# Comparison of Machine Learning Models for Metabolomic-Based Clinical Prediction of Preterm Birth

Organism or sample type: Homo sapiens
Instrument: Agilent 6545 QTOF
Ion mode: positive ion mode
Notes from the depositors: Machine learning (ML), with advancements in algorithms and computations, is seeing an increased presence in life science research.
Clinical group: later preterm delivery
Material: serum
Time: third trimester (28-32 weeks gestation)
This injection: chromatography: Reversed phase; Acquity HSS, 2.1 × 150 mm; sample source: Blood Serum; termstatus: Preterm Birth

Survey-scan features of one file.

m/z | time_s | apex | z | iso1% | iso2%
240.084 | 130 | 4.7e2 | - | - | -
115.962 | 130 | 2.7e2 | - | - | -
222.989 | 131 | 2.9e2 | - | - | -
98.518 | 132 | 1.6e3 | - | - | -
247.049 | 132 | 8.5e2 | - | - | -
196.028 | 132 | 4.5e2 | - | - | -
78.003 | 132 | 4.3e2 | - | - | -
130.966 | 132 | 3.8e2 | - | - | -
299.046 | 132 | 3.6e2 | - | - | -
204.123 | 132 | 2.8e2 | - | - | -
124.028 | 132 | 1.2e3 | - | - | -
247.128 | 132 | 4.8e2 | - | - | -
179.030 | 132 | 4.0e2 | - | - | -
277.065 | 132 | 3.2e2 | - | - | -
323.156 | 132 | 3.1e2 | - | - | -
88.952 | 132 | 2.7e2 | - | - | -
136.028 | 132 | 4.2e2 | - | - | -
212.089 | 132 | 4.0e2 | - | - | -
87.925 | 132 | 3.9e2 | - | - | -
212.000 | 133 | 5.7e2 | - | - | -
201.006 | 133 | 4.7e2 | - | - | -
169.047 | 133 | 4.5e2 | - | - | -
243.083 | 133 | 4.4e2 | - | - | -
162.021 | 133 | 4.5e2 | - | - | -
198.074 | 133 | 3.1e2 | - | - | -
245.099 | 133 | 1.7e3 | - | - | -
184.003 | 134 | 3.1e2 | - | - | -
173.041 | 134 | 1.5e3 | - | - | -
180.063 | 134 | 4.4e2 | - | - | -
158.082 | 134 | 4.0e2 | - | - | -
113.060 | 134 | 2.9e2 | - | - | -
140.951 | 134 | 2.8e2 | - | - | -
130.007 | 135 | 3.5e2 | - | - | -
123.092 | 135 | 3.0e2 | - | - | -
242.099 | 135 | 5.0e2 | - | - | -
194.935 | 136 | 3.5e2 | - | - | -
184.003 | 138 | 4.0e2 | - | - | -
183.063 | 138 | 3.8e2 | - | - | -
152.069 | 138 | 9.3e2 | - | - | -
130.086 | 139 | 1.6e3 | - | - | -
275.109 | 139 | 1.0e3 | - | - | -
228.084 | 139 | 4.4e2 | - | - | -
239.138 | 139 | 3.0e2 | - | - | -
156.063 | 139 | 5.4e2 | - | - | -
155.068 | 140 | 4.6e2 | - | - | -
214.917 | 140 | 4.4e2 | - | - | -
139.095 | 140 | 3.4e2 | - | - | -
61.007 | 140 | 1.7e3 | - | - | -
149.021 | 140 | 1.0e3 | - | - | -
194.118 | 141 | 3.3e2 | - | - | -
211.094 | 141 | 3.6e2 | - | - | -
90.976 | 141 | 8.2e2 | - | - | -
112.990 | 141 | 3.8e2 | - | - | -
229.103 | 141 | 3.3e2 | - | - | -
181.985 | 141 | 3.1e2 | - | - | -
137.019 | 141 | 2.8e2 | - | - | -
195.082 | 142 | 7.9e2 | - | - | -
202.144 | 142 | 4.3e2 | - | - | -
142.961 | 142 | 4.2e2 | - | - | -
104.008 | 142 | 8.6e2 | - | - | -
215.089 | 142 | 5.1e2 | - | - | -
194.935 | 143 | 3.1e2 | - | - | -
225.123 | 144 | 6.9e2 | - | - | -
167.013 | 144 | 6.2e2 | - | - | -
173.030 | 144 | 3.2e2 | - | - | -
136.075 | 145 | 4.6e2 | - | - | -
192.065 | 145 | 3.3e2 | - | - | -
154.085 | 145 | 4.5e2 | - | - | -
94.065 | 145 | 3.8e2 | - | - | -
157.096 | 145 | 1.2e3 | - | - | -
111.092 | 145 | 7.7e2 | - | - | -
91.006 | 145 | 2.9e2 | - | - | -
163.034 | 146 | 1.3e3 | - | - | -
234.133 | 146 | 4.0e2 | - | - | -
115.961 | 146 | 3.5e2 | - | - | -
203.023 | 146 | 2.8e2 | - | - | -
181.058 | 147 | 3.1e2 | - | - | -
169.047 | 148 | 1.6e3 | - | - | -
215.052 | 148 | 6.1e2 | - | - | -
328.138 | 148 | 3.3e2 | - | - | -
305.146 | 148 | 1.6e3 | 1 | 21 | -
140.952 | 148 | 2.7e2 | - | - | -
175.107 | 149 | 8.1e2 | - | - | -
275.109 | 149 | 4.4e2 | - | - | -
105.070 | 149 | 3.9e2 | - | - | -
188.068 | 149 | 1.2e3 | - | - | -
77.039 | 149 | 8.4e2 | - | - | -
243.083 | 149 | 5.4e2 | - | - | -
149.059 | 150 | 1.7e3 | - | - | -
91.055 | 150 | 9.9e2 | - | - | -
250.038 | 150 | 6.7e2 | - | - | -
93.070 | 150 | 5.4e2 | - | - | -
210.050 | 150 | 1.2e3 | - | - | -
323.156 | 150 | 4.0e2 | - | - | -
115.961 | 150 | 2.8e2 | - | - | -
167.068 | 150 | 8.8e2 | - | - | -
267.028 | 150 | 3.1e2 | - | - | -
184.003 | 151 | 3.7e2 | - | - | -
185.078 | 152 | 1.4e3 | - | - | -
140.951 | 152 | 3.1e2 | - | - | -
